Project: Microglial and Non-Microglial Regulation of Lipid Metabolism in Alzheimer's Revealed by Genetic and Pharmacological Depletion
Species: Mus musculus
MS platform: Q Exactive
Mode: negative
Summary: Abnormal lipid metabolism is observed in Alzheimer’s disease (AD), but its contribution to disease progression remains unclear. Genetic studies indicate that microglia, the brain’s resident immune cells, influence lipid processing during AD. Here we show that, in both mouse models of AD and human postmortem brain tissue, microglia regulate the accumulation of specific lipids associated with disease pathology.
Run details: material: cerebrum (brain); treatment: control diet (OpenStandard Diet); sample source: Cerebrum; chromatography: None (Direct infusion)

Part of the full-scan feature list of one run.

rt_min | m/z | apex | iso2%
2.00 | 653.570 | 5.3e4 | -
2.00 | 834.581 | 4.8e4 | -
2.00 | 665.438 | 4.5e4 | -
2.00 | 759.464 | 3.8e4 | -
2.00 | 624.278 | 3.8e4 | -
2.00 | 678.463 | 3.6e4 | -
2.00 | 701.540 | 3.5e4 | -
2.04 | 760.485 | 9.6e4 | -
2.04 | 778.573 | 3.9e4 | -
2.07 | 812.540 | 6.5e4 | -
2.12 | 737.994 | 1.0e5 | -
2.12 | 938.830 | 3.8e4 | -
2.18 | 749.492 | 1.2e5 | -
2.18 | 751.001 | 8.1e4 | -
2.19 | 784.484 | 4.1e4 | -
2.21 | 761.993 | 8.7e4 | -
2.21 | 725.489 | 8.4e4 | -
2.21 | 727.507 | 7.5e4 | -
2.21 | 738.499 | 1.0e5 | -
2.21 | 723.476 | 5.4e4 | -
2.21 | 713.491 | 4.1e4 | -
2.21 | 620.918 | 3.9e4 | -
2.21 | 734.970 | 3.5e4 | -
2.22 | 724.483 | 1.0e5 | -
2.22 | 748.985 | 8.9e4 | -
2.22 | 892.928 | 7.6e4 | -
2.22 | 747.476 | 7.5e4 | -
2.22 | 760.484 | 7.4e4 | -
2.22 | 759.977 | 3.8e4 | -
2.23 | 772.484 | 5.7e4 | -
2.23 | 692.940 | 3.6e4 | -
2.23 | 904.945 | 3.4e4 | -
2.30 | 735.476 | 1.0e5 | -
2.30 | 747.978 | 8.1e4 | -
2.30 | 773.993 | 6.8e4 | -
2.30 | 759.476 | 3.8e4 | -
2.31 | 624.278 | 3.7e4 | -
2.31 | 762.999 | 3.5e4 | -
2.32 | 699.494 | 4.5e4 | -
2.33 | 812.542 | 8.1e4 | -
2.33 | 788.972 | 4.4e4 | -
2.33 | 647.463 | 3.7e4 | -
2.33 | 795.515 | 3.6e4 | -
2.35 | 737.491 | 1.0e5 | -
2.35 | 888.555 | 9.5e4 | -
2.35 | 560.474 | 7.0e4 | -
2.35 | 702.514 | 7.0e4 | -
2.35 | 773.491 | 6.6e4 | -
2.35 | 862.605 | 6.3e4 | -
2.35 | 739.505 | 5.2e4 | -
2.35 | 602.426 | 4.4e4 | -
2.35 | 710.372 | 3.9e4 | -
2.35 | 621.580 | 3.7e4 | -
2.35 | 928.698 | 3.5e4 | -
2.35 | 830.532 | 3.5e4 | -
2.35 | 838.539 | 3.4e4 | -
2.36 | 889.624 | 3.8e5 | -
2.36 | 882.526 | 2.3e5 | -
2.36 | 553.518 | 2.0e5 | -
2.36 | 652.631 | 2.0e5 | -
2.36 | 665.643 | 1.7e5 | -
2.36 | 878.495 | 1.4e5 | -
2.36 | 620.417 | 1.3e5 | -
2.36 | 614.462 | 1.2e5 | -
2.36 | 673.392 | 1.0e5 | -
2.36 | 748.519 | 1.0e5 | -
2.36 | 808.511 | 8.3e4 | -
2.36 | 585.471 | 7.3e4 | -
2.36 | 587.502 | 7.0e4 | -
2.36 | 907.635 | 6.3e4 | -
2.36 | 858.468 | 6.3e4 | -
2.36 | 649.612 | 6.1e4 | -
2.36 | 730.546 | 5.8e4 | -
2.36 | 653.570 | 5.7e4 | -
2.36 | 604.313 | 5.6e4 | -
2.36 | 582.553 | 5.4e4 | -
2.36 | 751.502 | 4.9e4 | -
2.36 | 784.985 | 4.8e4 | -
2.36 | 941.802 | 4.6e4 | -
2.36 | 850.521 | 4.3e4 | -
2.36 | 644.473 | 4.3e4 | -
2.36 | 709.633 | 4.3e4 | -
2.36 | 834.567 | 4.1e4 | -
2.36 | 569.540 | 3.9e4 | -
2.36 | 587.318 | 3.9e4 | -
2.36 | 642.944 | 3.8e4 | -
2.36 | 768.954 | 3.6e4 | -
2.36 | 737.664 | 3.4e4 | -
2.36 | 678.463 | 3.4e4 | -
2.39 | 611.559 | 3.9e4 | -
2.40 | 974.784 | 1.2e5 | -
2.40 | 808.547 | 7.1e4 | -
2.40 | 910.550 | 5.9e4 | -
2.40 | 854.495 | 4.8e4 | -
2.40 | 828.547 | 4.4e4 | -
2.40 | 763.752 | 3.8e4 | -
2.40 | 759.463 | 3.8e4 | -
2.41 | 824.542 | 1.4e5 | -
2.41 | 750.542 | 1.2e5 | -
2.41 | 750.498 | 1.1e5 | -
